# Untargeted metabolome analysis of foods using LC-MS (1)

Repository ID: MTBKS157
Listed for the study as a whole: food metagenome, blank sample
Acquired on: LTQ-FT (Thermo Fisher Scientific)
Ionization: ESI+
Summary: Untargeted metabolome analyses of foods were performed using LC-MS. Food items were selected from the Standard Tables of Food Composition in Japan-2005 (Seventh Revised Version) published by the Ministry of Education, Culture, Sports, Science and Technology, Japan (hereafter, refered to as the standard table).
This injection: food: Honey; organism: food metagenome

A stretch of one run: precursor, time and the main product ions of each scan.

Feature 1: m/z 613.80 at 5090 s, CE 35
(269.878,33) / (333.094,15) / (397.255,29) / (433.446,64) / (435.768,48) / (451.280,27) / (488.283,13) / (514.798,50) / (524.889,31) / (568.232,59) / (577.987,88) / (595.135,100) / (595.755,11) / (596.616,51)

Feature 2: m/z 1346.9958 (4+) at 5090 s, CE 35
(1761.242,56) / (1854.134,70) / (1943.061,48) / (1948.499,17) / (1952.013,13) / (1957.944,11) / (1958.713,11) / (1967.834,13) / (1977.892,14) / (1980.595,20) / (1985.405,15) / (1986.970,14) / (1990.260,11) / (1999.357,100)

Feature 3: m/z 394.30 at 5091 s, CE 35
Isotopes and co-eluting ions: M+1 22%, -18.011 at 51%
(169.004,19) / (170.829,21) / (215.165,7) / (241.110,11) / (271.144,20) / (341.297,100) / (345.272,6) / (349.377,15) / (359.272,15) / (365.147,6) / (373.805,11) / (376.164,45) / (376.772,40) / (385.919,19)

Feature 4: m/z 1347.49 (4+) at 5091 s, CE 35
(1836.677,14) / (1897.446,22) / (1923.929,92) / (1928.258,41) / (1951.248,16) / (1969.295,11) / (1979.028,100) / (1981.814,13) / (1987.361,60) / (1991.131,13) / (1993.533,18) / (1996.053,13) / (1997.992,69) / (1999.133,98)

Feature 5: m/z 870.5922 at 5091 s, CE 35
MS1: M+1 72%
(786.709,14) / (816.728,9) / (834.649,13) / (852.659,100)

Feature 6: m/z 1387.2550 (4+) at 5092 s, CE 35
(1872.624,10) / (1883.374,10) / (1910.121,14) / (1915.961,36) / (1938.649,9) / (1960.452,14) / (1967.370,10) / (1969.407,63) / (1970.122,9) / (1975.719,10) / (1976.679,45) / (1994.479,14) / (1997.055,11) / (1998.236,100)

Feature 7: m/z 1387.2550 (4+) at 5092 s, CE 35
(1867.047,10) / (1876.417,13) / (1901.069,48) / (1938.650,14) / (1939.423,61) / (1942.411,8) / (1953.442,10) / (1963.028,7) / (1964.020,7) / (1978.292,14) / (1981.059,11) / (1987.856,17) / (1992.503,7) / (1993.507,100)

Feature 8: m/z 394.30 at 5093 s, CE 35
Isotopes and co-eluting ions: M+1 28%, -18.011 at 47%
(148.865,7) / (163.033,7) / (173.098,21) / (257.143,8) / (268.102,16) / (271.291,9) / (341.352,100) / (345.246,16) / (346.051,11) / (348.084,15) / (358.754,10) / (363.363,27) / (375.700,7) / (377.169,64)

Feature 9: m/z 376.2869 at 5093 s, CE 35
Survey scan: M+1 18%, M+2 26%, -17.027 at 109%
(108.950,5) / (153.094,8) / (155.136,4) / (163.103,3) / (183.223,3) / (235.194,5) / (305.146,12) / (314.237,3) / (326.809,14) / (341.214,100) / (348.127,11) / (349.112,4) / (358.167,6) / (359.062,39)

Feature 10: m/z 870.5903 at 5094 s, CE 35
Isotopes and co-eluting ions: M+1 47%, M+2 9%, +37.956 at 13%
(786.647,12) / (816.654,8) / (834.446,13) / (852.660,100)

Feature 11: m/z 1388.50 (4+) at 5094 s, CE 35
(1909.369,22) / (1918.651,16) / (1932.605,16) / (1954.691,27) / (1961.389,100) / (1971.780,18) / (1974.255,20) / (1977.549,15) / (1980.928,38) / (1984.298,15) / (1986.481,14) / (1991.418,28) / (1997.152,27) / (1998.610,46)

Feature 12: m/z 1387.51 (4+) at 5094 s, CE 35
(1914.019,64) / (1921.407,71) / (1923.486,100) / (1943.361,17) / (1945.242,55) / (1952.776,62) / (1954.839,16) / (1965.887,16) / (1973.916,52) / (1980.282,61) / (1983.718,15) / (1986.649,35) / (1997.083,15) / (1999.390,66)

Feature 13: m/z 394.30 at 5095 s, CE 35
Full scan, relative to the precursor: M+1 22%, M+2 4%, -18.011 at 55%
(149.904,6) / (199.093,8) / (213.191,6) / (214.904,8) / (251.147,6) / (257.102,6) / (271.227,13) / (341.243,100) / (348.188,9) / (349.956,6) / (351.960,10) / (363.298,5) / (376.186,89) / (377.226,22)

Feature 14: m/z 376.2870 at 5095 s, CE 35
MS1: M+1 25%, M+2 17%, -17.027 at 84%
(231.966,9) / (247.080,10) / (291.244,8) / (309.242,9) / (316.728,6) / (323.289,14) / (327.043,46) / (331.111,10) / (341.302,100) / (344.825,15) / (348.283,8) / (358.057,55) / (359.142,34) / (367.329,21)

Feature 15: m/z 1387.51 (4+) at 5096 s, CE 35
(1875.118,11) / (1915.647,11) / (1918.362,14) / (1925.952,12) / (1932.077,14) / (1943.151,15) / (1960.493,20) / (1965.291,72) / (1968.873,12) / (1981.288,18) / (1983.412,10) / (1985.990,32) / (1994.308,14) / (1999.354,100)

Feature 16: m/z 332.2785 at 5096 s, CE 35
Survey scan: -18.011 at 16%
(163.162,15) / (182.943,26) / (193.121,26) / (209.244,15) / (217.175,19) / (223.263,35) / (239.093,59) / (241.877,18) / (254.946,24) / (271.213,15) / (279.273,100) / (297.140,16) / (301.188,16) / (315.384,20)

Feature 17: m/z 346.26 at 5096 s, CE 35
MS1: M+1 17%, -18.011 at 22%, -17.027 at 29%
(123.018,19) / (141.052,12) / (151.114,13) / (191.211,12) / (197.060,19) / (200.995,11) / (217.923,14) / (253.157,11) / (261.222,12) / (279.243,31) / (297.082,19) / (310.841,75) / (328.164,100) / (328.967,61)

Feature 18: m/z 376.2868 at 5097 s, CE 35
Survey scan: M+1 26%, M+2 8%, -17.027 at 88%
(196.934,12) / (241.113,6) / (242.154,7) / (285.201,7) / (295.245,6) / (310.383,6) / (318.274,7) / (323.345,12) / (327.152,10) / (341.319,100) / (345.035,10) / (358.282,75) / (359.044,53) / (367.016,7)

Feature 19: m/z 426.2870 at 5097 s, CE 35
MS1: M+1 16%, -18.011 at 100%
(274.339,16) / (299.151,7) / (317.121,7) / (328.357,6) / (332.158,6) / (364.234,13) / (365.327,6) / (367.188,6) / (382.870,11) / (384.967,8) / (390.344,31) / (408.123,100) / (409.354,16) / (411.219,10)

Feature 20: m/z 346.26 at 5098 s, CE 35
(195.052,23) / (209.048,17) / (224.923,17) / (239.148,39) / (251.070,35) / (269.269,17) / (272.166,18) / (275.240,30) / (279.262,100) / (293.303,33) / (310.179,51) / (311.073,48) / (328.273,90) / (329.241,58)

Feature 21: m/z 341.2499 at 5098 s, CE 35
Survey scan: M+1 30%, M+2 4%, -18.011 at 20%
(307.259,11) / (325.321,100)

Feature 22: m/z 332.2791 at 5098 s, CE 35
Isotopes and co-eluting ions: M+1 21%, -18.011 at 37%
(151.144,20) / (189.048,31) / (223.176,34) / (239.147,33) / (253.058,36) / (261.250,34) / (273.873,16) / (279.249,100) / (283.058,19) / (297.095,21) / (300.791,47) / (313.906,97) / (314.923,36) / (317.022,15)

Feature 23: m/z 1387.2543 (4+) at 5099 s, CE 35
(1815.865,45) / (1862.883,67) / (1870.490,16) / (1930.508,64) / (1931.579,15) / (1940.106,38) / (1941.444,63) / (1943.178,87) / (1973.015,60) / (1980.514,30) / (1983.092,31) / (1987.196,18) / (1989.706,80) / (1991.342,100)

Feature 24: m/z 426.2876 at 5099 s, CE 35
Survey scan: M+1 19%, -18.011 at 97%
(192.095,3) / (255.794,4) / (303.988,5) / (314.164,4) / (341.991,3) / (355.912,4) / (366.313,5) / (368.172,6) / (390.037,19) / (390.981,5) / (398.366,5) / (408.206,100) / (409.306,5) / (411.170,6)

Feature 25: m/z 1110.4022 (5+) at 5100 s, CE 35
(1795.578,21) / (1842.856,36) / (1887.551,26) / (1954.641,16) / (1959.069,34) / (1962.045,35) / (1963.379,14) / (1965.579,23) / (1981.156,15) / (1984.845,46) / (1987.806,12) / (1988.583,83) / (1993.840,13) / (1996.885,100)

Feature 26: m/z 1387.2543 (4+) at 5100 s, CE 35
(1855.789,15) / (1859.054,61) / (1896.347,8) / (1903.910,52) / (1926.865,45) / (1931.628,54) / (1940.181,15) / (1945.451,90) / (1961.482,8) / (1968.349,8) / (1969.124,100) / (1973.640,52) / (1993.720,51) / (1996.264,10)

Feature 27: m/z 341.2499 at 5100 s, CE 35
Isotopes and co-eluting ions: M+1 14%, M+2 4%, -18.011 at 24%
(247.216,3) / (301.278,3) / (307.319,5) / (325.257,100)

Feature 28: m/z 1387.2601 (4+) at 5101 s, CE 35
(1822.221,5) / (1902.551,8) / (1918.866,6) / (1924.896,25) / (1941.663,10) / (1944.070,14) / (1955.449,12) / (1969.161,8) / (1974.300,30) / (1984.117,17) / (1986.323,13) / (1991.631,8) / (1993.931,100) / (1997.462,5)

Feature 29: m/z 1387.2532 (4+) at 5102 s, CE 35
(1838.226,7) / (1889.787,8) / (1891.093,25) / (1893.195,53) / (1899.791,18) / (1909.608,30) / (1924.486,7) / (1933.534,35) / (1954.023,12) / (1970.979,16) / (1972.515,100) / (1982.960,12) / (1993.528,8) / (1996.066,26)

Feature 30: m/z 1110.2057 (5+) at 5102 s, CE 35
(1830.098,10) / (1831.709,7) / (1892.677,17) / (1906.204,7) / (1927.752,12) / (1941.522,6) / (1962.968,10) / (1972.834,100) / (1974.398,20) / (1983.336,12) / (1987.089,84) / (1989.613,29) / (1992.279,69) / (1996.920,6)
